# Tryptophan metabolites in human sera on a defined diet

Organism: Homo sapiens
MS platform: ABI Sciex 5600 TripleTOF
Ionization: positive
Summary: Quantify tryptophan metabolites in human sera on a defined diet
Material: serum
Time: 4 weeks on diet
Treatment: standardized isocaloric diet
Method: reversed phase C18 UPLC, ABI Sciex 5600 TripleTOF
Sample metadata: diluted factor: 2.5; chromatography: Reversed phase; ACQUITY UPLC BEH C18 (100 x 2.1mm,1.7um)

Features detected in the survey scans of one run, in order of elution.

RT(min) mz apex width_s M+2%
18.94 366.351 1.2e2 41 -
18.94 365.181 1.1e2 34 -
18.94 299.295 9.9e1 30 -
18.94 359.359 9.7e1 23 -
18.94 221.178 9.3e1 37 -
18.94 280.195 8.3e1 30 -
18.98 429.425 7.7e2 30 13
18.98 261.178 2.3e2 25 -
18.98 488.425 1.7e2 14 -
18.98 257.203 1.0e2 23 -
18.98 213.138 8.8e1 41 -
18.98 259.223 7.8e1 11 -
18.98 341.308 6.9e1 14 -
19.01 385.327 6.5e2 16 -
19.01 385.803 4.3e2 21 -
19.01 372.792 3.3e2 25 -
19.01 402.819 2.6e2 30 -
19.01 412.826 1.8e2 32 -
19.01 437.407 1.7e2 21 -
19.01 390.821 1.6e2 32 -
19.01 392.305 1.4e2 41 -
19.01 451.430 1.2e2 16 -
19.01 385.228 1.0e2 34 -
19.01 307.275 9.3e1 18 -
19.01 405.386 8.8e1 23 -
19.01 352.833 7.9e1 16 -
19.05 299.329 2.4e2 32 -
19.05 355.331 1.4e2 41 -
19.05 446.381 1.3e2 25 -
19.05 229.167 1.2e2 60 -
19.05 266.203 9.8e1 14 -
19.09 408.359 7.8e2 11 -
19.09 397.802 6.5e2 28 -
19.09 362.312 6.1e2 16 -
19.09 228.221 5.3e2 37 -
19.09 226.205 4.4e2 18 -
19.09 380.290 4.0e2 25 -
19.09 423.317 3.3e2 30 -
19.09 314.284 1.5e2 25 -
19.09 463.393 1.4e2 44 -
19.09 419.800 1.4e2 28 -
19.09 401.813 1.3e2 16 -
19.09 209.176 1.2e2 18 -
19.09 421.383 1.2e2 14 -
19.09 389.813 1.1e2 21 -
19.09 480.753 1.0e2 14 -
19.09 306.196 8.9e1 41 -
19.09 309.166 8.4e1 18 -
19.09 401.348 8.0e1 18 -
19.09 316.254 7.8e1 21 -
19.09 169.104 6.8e1 28 -
19.13 379.291 7.2e2 18 -
19.13 262.283 4.0e2 23 -
19.13 373.293 2.1e2 18 -
19.13 445.377 1.9e2 28 -
19.13 403.322 1.7e2 30 -
19.13 435.396 1.2e2 14 -
19.13 450.354 1.1e2 14 -
19.13 285.312 8.8e1 14 -
19.17 377.789 3.2e2 18 -
19.17 69.999 2.1e2 62 -
19.17 61.011 1.7e2 34 -
19.17 251.206 1.5e2 12 -
19.17 372.405 8.0e1 25 -
19.17 135.129 7.3e1 14 -
19.21 144.010 2.1e2 23 -
19.21 103.965 2.0e2 30 -
19.21 187.079 1.5e2 44 -
19.21 101.973 1.1e2 16 -
19.24 140.082 1.7e2 21 -
19.24 125.997 1.6e2 34 -
19.24 138.988 1.1e2 25 -
19.24 273.197 9.4e1 21 -
19.24 56.015 6.2e1 28 -
19.24 113.044 4.9e1 30 -
19.28 125.975 9.0e1 28 -
19.28 80.947 6.7e1 21 -
19.32 165.107 5.0e1 21 -
19.32 84.951 4.8e1 16 -
19.36 183.097 1.5e2 16 -
19.36 310.150 6.0e1 18 -
19.36 144.079 5.1e1 41 -
19.40 108.970 1.1e2 18 -
19.40 199.193 7.0e1 14 -
19.40 137.977 6.4e1 25 -
19.40 62.986 3.8e1 16 -
19.44 168.084 4.9e1 21 -
19.47 68.998 1.0e2 16 -
19.47 137.075 6.0e1 21 -
19.51 104.017 6.7e2 21 -
19.51 143.973 6.5e2 11 -
19.51 126.970 5.1e2 16 -
19.51 132.015 4.5e2 18 -
19.51 126.982 3.0e2 21 -
19.51 145.050 2.8e2 16 -
19.51 234.118 2.2e2 18 -
19.51 220.205 2.2e2 28 -
19.51 99.955 2.0e2 11 -
19.51 106.999 1.8e2 11 -
19.51 182.005 1.6e2 11 -
19.51 110.018 1.5e2 30 -
19.51 155.119 1.5e2 11 -
19.51 147.040 1.1e2 18 -
19.51 145.967 1.1e2 25 -
19.51 95.961 8.6e1 9 -
19.55 393.347 6.3e1 16 -
19.67 111.976 1.2e2 11 -
19.67 219.922 1.0e2 16 -
19.67 215.996 8.0e1 16 -
19.67 144.997 7.0e1 32 -
19.67 186.004 7.0e1 30 -
19.67 124.051 4.6e1 21 -
19.67 75.050 4.3e1 30 -
19.67 122.092 3.8e1 14 -
19.67 175.035 3.6e1 28 -
19.67 89.515 3.5e1 25 -
19.70 176.946 4.7e1 14 -
19.70 116.081 3.2e1 25 -
19.70 75.951 2.6e1 16 -
19.74 189.979 5.8e1 14 -
19.74 83.003 5.2e1 41 -
19.74 107.916 4.3e1 16 -
19.74 166.975 4.3e1 21 -
19.74 144.974 3.9e1 18 -
19.74 81.058 3.8e1 34 -
19.74 224.096 2.7e1 16 -
19.78 147.038 1.8e2 11 -
19.78 188.957 1.0e2 14 -
19.82 286.954 4.6e1 16 -
19.86 139.053 1.9e2 12 -
19.86 283.860 5.4e1 21 -
